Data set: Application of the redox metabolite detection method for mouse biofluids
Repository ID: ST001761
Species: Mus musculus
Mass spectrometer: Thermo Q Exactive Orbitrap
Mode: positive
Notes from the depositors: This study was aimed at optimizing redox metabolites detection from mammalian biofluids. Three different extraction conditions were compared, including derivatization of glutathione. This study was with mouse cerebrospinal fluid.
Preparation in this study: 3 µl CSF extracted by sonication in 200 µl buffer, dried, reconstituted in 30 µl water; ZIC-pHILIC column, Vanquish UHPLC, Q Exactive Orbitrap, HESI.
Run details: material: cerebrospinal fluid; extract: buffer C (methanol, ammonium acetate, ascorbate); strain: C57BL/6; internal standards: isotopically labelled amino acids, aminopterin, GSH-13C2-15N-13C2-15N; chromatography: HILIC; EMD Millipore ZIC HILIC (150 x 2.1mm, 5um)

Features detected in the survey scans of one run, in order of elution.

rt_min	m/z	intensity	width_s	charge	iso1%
5.50	251.070	2.5e4	23	-	-
5.50	240.180	2.2e4	12	-	-
5.50	140.013	2.0e4	14	-	-
5.50	128.071	1.8e4	14	-	-
5.52	262.165	4.8e4	12	-	-
5.52	685.201	3.7e4	192	-	-
5.52	72.081	3.4e4	29	-	-
5.52	165.062	2.7e4	18	-	-
5.52	189.148	2.3e4	75	-	-
5.52	338.341	1.9e4	14	-	-
5.52	200.201	1.9e4	14	-	-
5.55	425.287	3.2e4	20	-	-
5.55	413.266	2.8e4	33	-	-
5.55	284.294	2.1e4	12	-	-
5.57	121.072	4.6e4	20	-	-
5.57	164.136	2.6e4	24	-	-
5.57	452.394	2.1e4	17	-	-
5.57	293.195	1.9e4	26	-	-
5.57	822.752	1.9e4	29	-	-
5.57	213.185	1.8e4	12	-	-
5.57	221.138	1.8e4	9	-	-
5.57	227.200	1.8e4	11	-	-
5.60	107.070	4.2e4	78	-	-
5.60	159.157	2.9e4	32	-	-
5.60	600.467	2.5e4	24	-	-
5.60	120.044	2.0e4	29	-	-
5.60	163.112	1.9e4	15	-	-
5.60	277.237	1.8e4	20	-	-
5.62	521.381	5.9e4	35	-	-
5.62	138.116	5.8e4	47	-	-
5.62	358.201	2.4e4	47	-	-
5.62	215.164	2.3e4	14	-	-
5.65	195.138	2.0e4	18	-	-
5.67	212.064	5.4e4	18	-	-
5.67	546.463	3.1e4	41	-	-
5.70	86.096	7.6e4	26	-	-
5.70	244.932	3.3e4	72	-	-
5.70	139.075	3.1e4	51	-	-
5.70	240.096	2.8e4	53	-	-
5.70	91.054	2.0e4	33	-	-
5.70	191.128	1.9e4	9	-	-
5.72	163.071	7.8e4	15	-	-
5.72	185.053	3.8e4	17	-	-
5.72	112.039	3.5e4	57	-	-
5.72	192.087	2.6e4	17	-	-
5.72	217.107	2.5e4	62	-	-
5.72	931.849	2.4e4	6	-	-
5.72	760.219	2.4e4	30	-	-
5.72	183.102	1.9e4	23	-	-
5.72	489.360	1.8e4	15	-	-
5.72	183.083	1.7e4	12	-	-
5.75	164.055	2.5e4	21	-	-
5.75	84.044	2.3e4	23	-	-
5.75	203.055	2.1e4	11	-	-
5.75	156.102	2.0e4	15	-	-
5.75	120.089	1.9e4	15	-	-
5.77	256.175	2.4e4	14	-	-
5.77	218.003	2.3e4	18	-	-
5.77	315.118	2.0e4	17	-	-
5.77	324.128	2.0e4	12	-	-
5.77	322.909	1.7e4	14	-	-
5.80	145.061	2.9e4	23	-	-
5.82	137.071	4.7e4	89	-	-
5.82	286.139	3.5e4	24	-	-
5.82	220.177	3.3e4	57	-	-
5.82	183.138	2.2e4	23	-	-
5.85	76.076	5.6e4	20	-	-
5.85	296.097	4.4e4	65	-	-
5.85	239.066	3.5e4	42	-	-
5.85	263.076	3.3e4	24	-	-
5.85	229.043	2.7e4	29	-	-
5.85	364.136	2.7e4	27	-	-
5.85	314.146	2.5e4	53	-	-
5.85	127.112	2.2e4	53	-	-
5.85	539.163	2.0e4	24	-	-
5.87	211.011	3.7e4	26	-	-
5.87	131.085	3.1e4	86	-	-
5.87	225.196	2.5e4	53	-	-
5.87	141.051	2.0e4	14	-	-
5.87	205.137	1.9e4	17	-	-
5.87	235.154	1.9e4	15	-	-
5.90	158.045	3.5e4	21	-	-
5.90	196.980	3.1e4	65	-	-
5.90	159.065	2.2e4	17	-	-
5.90	129.091	2.2e4	11	-	-
5.92	190.082	8.2e4	26	-	-
5.92	123.080	2.1e4	6	-	-
5.92	284.331	2.0e4	8	-	-
5.92	483.408	1.8e4	17	-	-
5.95	269.087	1.0e5	24	-	-
5.95	301.052	8.1e4	53	-	-
5.95	179.042	6.2e4	20	-	-
5.95	307.043	4.4e4	23	-	-
5.95	213.196	4.0e4	24	-	-
5.95	153.066	2.7e4	81	-	-
5.95	127.087	2.6e4	24	-	-
5.95	128.070	2.5e4	14	-	-
5.95	215.164	2.0e4	11	-	-
5.95	496.420	1.7e4	12	-	-
5.97	202.118	8.8e4	20	-	-
